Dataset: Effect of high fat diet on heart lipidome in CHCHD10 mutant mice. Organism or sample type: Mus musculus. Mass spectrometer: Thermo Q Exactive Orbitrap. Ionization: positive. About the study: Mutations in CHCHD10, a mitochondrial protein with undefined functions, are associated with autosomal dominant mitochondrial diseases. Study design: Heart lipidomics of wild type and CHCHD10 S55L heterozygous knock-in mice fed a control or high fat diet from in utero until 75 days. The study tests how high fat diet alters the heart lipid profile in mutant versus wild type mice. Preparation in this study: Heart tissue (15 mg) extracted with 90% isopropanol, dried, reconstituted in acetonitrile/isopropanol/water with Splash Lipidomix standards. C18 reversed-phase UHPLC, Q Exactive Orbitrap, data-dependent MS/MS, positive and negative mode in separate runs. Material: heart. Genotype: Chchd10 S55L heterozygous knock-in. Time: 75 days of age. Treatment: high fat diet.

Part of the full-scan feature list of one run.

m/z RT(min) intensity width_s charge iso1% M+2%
844.7130 23.25 3.1e5 7 - - -
735.0617 23.25 3.1e5 17 - - -
438.3784 23.25 2.8e5 14 - - -
807.5723 23.25 2.8e5 16 - - -
1044.8342 23.25 2.7e5 6 - - -
680.6903 23.27 6.7e5 10 1 44 -
1023.8825 23.27 5.1e5 7 1 59 -
835.7571 23.27 3.6e5 11 - - -
846.2908 23.27 2.7e5 17 2 84 -
738.6595 23.29 4.2e6 10 1 54 -
712.6443 23.29 2.3e6 12 1 52 15
838.7477 23.29 2.0e6 10 1 55 18
1070.8497 23.29 1.3e6 11 1 73 31
1034.8435 23.29 1.3e6 16 - - -
662.9467 23.29 8.4e5 42 - - -
997.8683 23.29 6.4e5 7 1 72 -
522.5605 23.29 6.1e5 7 - - -
794.6449 23.29 5.8e5 11 - - -
982.8190 23.29 5.4e5 10 1 59 -
398.4349 23.29 4.6e5 6 - - -
860.7320 23.29 4.4e5 8 1 67 -
834.7162 23.29 4.3e5 8 - - -
802.6906 23.29 3.9e5 17 1 58 -
956.8007 23.29 3.6e5 8 1 78 -
948.9673 23.29 3.5e5 8 - - -
385.2730 23.29 3.2e5 22 - - -
922.8372 23.29 2.8e5 20 - - -
1008.8341 23.31 4.5e6 11 1 69 -
388.3415 23.31 6.0e5 24 - - -
1059.8522 23.31 5.4e5 18 - - -
737.0566 23.31 5.3e5 20 - - -
758.7011 23.31 3.3e5 6 - - -
664.9444 23.31 2.8e5 17 - - -
680.4790 23.31 2.8e5 18 - - -
864.7635 23.33 3.1e6 12 1 58 -
916.7387 23.33 1.3e6 15 1 57 -
870.6955 23.33 7.1e5 7 1 62 28
618.5130 23.33 5.3e5 25 - - -
1018.7804 23.33 4.0e5 11 1 96 -
698.2546 23.33 3.5e5 41 - - -
715.6581 23.33 3.1e5 12 - - -
856.7233 23.35 1.8e6 14 1 66 19
944.8228 23.35 5.4e5 11 1 55 -
768.7429 23.35 3.0e5 10 - - -
732.6868 23.35 3.0e5 8 - - -
890.7792 23.37 4.8e6 11 1 60 -
837.5209 23.37 4.3e6 7 1 37 9
916.7948 23.37 4.0e6 12 1 63 -
1046.8524 23.37 1.3e6 11 1 60 28
579.5247 23.37 1.2e6 19 - - -
726.6590 23.37 9.9e5 16 1 43 -
942.8089 23.37 9.8e5 17 1 58 -
828.7782 23.37 6.7e5 10 1 59 -
802.7639 23.37 6.6e5 11 1 53 -
1189.7622 23.37 5.6e5 18 - - -
1035.8505 23.37 4.9e5 16 - - -
551.5031 23.37 4.2e5 23 - - -
750.6961 23.37 3.7e5 11 1 50 -
824.7319 23.37 3.0e5 14 - - -
776.7490 23.37 2.8e5 8 - - -
840.7067 23.39 4.4e6 10 1 57 -
724.6803 23.39 1.4e6 8 1 58 -
412.4507 23.39 7.9e5 7 1 27 -
698.6644 23.39 7.2e5 11 1 60 -
664.7319 23.39 4.7e5 8 1 43 -
661.9510 23.39 4.6e5 31 - - -
924.8003 23.39 3.9e5 8 - - -
896.7122 23.39 3.6e5 6 - - -
821.6620 23.39 2.8e5 12 - - -
662.5717 23.39 2.8e5 17 - - -
673.6479 23.41 8.6e5 8 1 56 -
996.8359 23.41 6.1e5 8 - - -
473.3984 23.41 3.6e5 31 - - -
665.6431 23.43 2.7e6 8 1 39 -
752.6748 23.43 1.7e6 13 1 53 -
691.6586 23.43 1.4e6 10 1 55 -
647.6325 23.43 1.3e6 8 - - -
313.2732 23.43 6.6e5 14 1 27 -
738.7307 23.43 6.3e5 8 1 53 -
952.8313 23.43 5.6e5 10 1 62 -
886.7474 23.43 4.4e5 13 - - -
515.4245 23.43 4.1e5 18 - - -
529.4396 23.43 3.7e5 26 - - -
912.7610 23.43 3.6e5 8 1 74 -
822.7525 23.43 3.2e5 20 - - -
904.9402 23.43 3.1e5 6 - - -
852.7632 23.43 3.1e5 7 - - -
501.4078 23.43 3.0e5 26 - - -
526.4309 23.43 2.8e5 25 - - -
1084.8651 23.45 1.0e6 14 1 80 51
874.7854 23.45 9.0e5 24 - - -
682.6701 23.45 7.1e5 10 - - -
708.6851 23.45 6.5e5 10 1 55 -
836.6119 23.45 4.1e5 38 - - -
911.7902 23.45 3.3e5 5 - - -
694.7060 23.45 3.3e5 8 - - -
847.6782 23.45 3.3e5 13 - - -
649.6371 23.45 3.1e5 5 - - -
866.7221 23.47 5.1e6 16 1 64 -
781.6480 23.47 3.0e6 7 1 50 15
778.6907 23.47 2.5e6 12 1 59 -
1022.8509 23.47 1.2e6 11 1 67 27
338.3410 23.47 9.3e5 37 1 25 -
978.8461 23.47 8.1e5 13 1 73 -
899.7072 23.47 7.9e5 13 - - -
621.6174 23.47 7.1e5 7 - - -
964.8339 23.47 6.2e5 5 - - -
1028.8624 23.47 5.4e5 6 1 71 -
938.8147 23.47 5.0e5 7 1 60 -
936.8019 23.47 5.0e5 6 1 68 -
1014.8480 23.47 4.7e5 10 1 63 -
663.9485 23.47 4.1e5 23 - - -
986.8145 23.47 4.0e5 6 1 82 -
591.5343 23.47 3.6e5 7 - - -
915.6820 23.47 3.4e5 5 - - -
877.7254 23.47 2.8e5 6 - - -
392.2870 23.47 2.8e5 25 - - -
994.7835 23.49 4.5e6 12 1 76 -
804.7067 23.49 1.6e6 13 1 70 -
1020.7981 23.49 1.3e6 10 1 75 -
639.6273 23.49 6.5e5 7 1 62 -
872.7430 23.49 6.4e5 8 - - -
949.7244 23.49 6.2e5 18 1 90 -
1051.9114 23.49 3.9e5 5 - - -
806.5692 23.49 3.6e5 23 - - -
873.6921 23.51 4.9e5 24 1 76 -
991.0125 23.51 4.3e5 5 - - -
712.6801 23.51 3.7e5 12 - - -
736.0606 23.51 3.3e5 22 - - -
822.7892 23.51 3.3e5 6 - - -
1010.8493 23.53 1.9e6 10 1 52 15
856.7383 23.53 1.4e6 10 - - -
1060.8649 23.53 1.4e6 8 1 72 -
830.7217 23.53 1.2e6 14 1 58 -
984.8347 23.53 6.4e5 8 1 73 -
1025.8963 23.53 5.1e5 5 - - -
660.9519 23.53 4.8e5 19 - - -
668.6183 23.53 3.7e5 8 - - -
850.7836 23.55 7.5e5 18 1 52 -
327.3041 23.55 5.7e5 6 - - -
331.1897 23.55 5.2e5 6 - - -
481.3302 23.55 4.1e5 6 - - -
907.7258 23.57 4.4e6 8 1 71 -
740.6749 23.57 3.8e6 11 1 48 18
964.8093 23.57 3.3e6 7 1 76 46
951.7979 23.57 3.1e6 8 1 48 -
892.7940 23.57 2.9e6 12 1 56 26
936.7782 23.57 2.6e6 8 1 66 -
713.5493 23.57 2.3e6 8 1 58 8
671.5021 23.57 2.1e6 8 1 47 -
535.3776 23.57 1.9e6 8 1 34 -
645.4869 23.57 1.9e6 8 1 38 -
603.4401 23.57 1.8e6 8 1 54 -
467.3149 23.57 1.8e6 8 1 30 -
924.7512 23.57 1.7e6 7 - - -
866.7771 23.57 1.4e6 10 1 55 -
901.6463 23.57 1.4e6 11 1 69 -
509.3623 23.57 1.4e6 8 1 33 -
577.4249 23.57 1.3e6 8 1 39 -
399.2523 23.57 1.2e6 8 1 36 -
727.5650 23.57 1.1e6 7 1 43 -
739.5645 23.57 1.0e6 8 1 68 -
395.3666 23.57 8.1e5 10 - - -
831.6625 23.57 8.0e5 6 1 56 -
752.7473 23.57 6.7e5 10 - - -
708.7215 23.57 6.3e5 8 - - -
767.5967 23.57 5.6e5 8 - - -
575.4084 23.57 5.1e5 7 - - -
836.7684 23.57 4.9e5 8 - - -
685.5185 23.57 4.5e5 6 - - -
387.2524 23.57 4.3e5 8 - - -
507.3461 23.57 4.2e5 7 - - -
495.3461 23.57 3.7e5 6 - - -
576.4126 23.57 3.5e5 7 - - -
781.6116 23.59 2.2e6 8 1 59 18
659.5020 23.59 1.2e6 7 - - -
591.4401 23.59 1.1e6 8 1 39 -
455.3149 23.59 1.1e6 8 - - -
1036.8642 23.59 1.0e6 16 - - -
441.2993 23.59 9.9e5 8 - - -
804.7782 23.59 9.9e5 8 1 71 -
523.3779 23.59 9.5e5 10 1 44 -
900.8004 23.59 9.3e5 18 - - -
932.7686 23.59 7.9e5 10 - - -
373.2367 23.59 6.0e5 6 - - -
753.5795 23.59 4.6e5 7 - - -
807.6269 23.59 4.5e5 7 - - -
589.4247 23.59 4.3e5 7 - - -
918.8095 23.61 3.1e6 11 1 66 -
902.8146 23.61 1.9e6 19 - - -
876.7999 23.61 1.4e6 16 - - -
888.7990 23.61 1.3e6 12 - - -
823.6776 23.61 1.2e6 12 1 66 -
862.7842 23.61 1.0e6 10 1 65 -
827.7116 23.61 5.9e5 4 - - -
975.7373 23.61 5.8e5 16 - - -
495.4401 23.61 4.5e5 7 - - -
856.8104 23.61 4.2e5 12 - - -
643.4711 23.61 4.2e5 7 - - -
631.4709 23.61 4.1e5 7 - - -
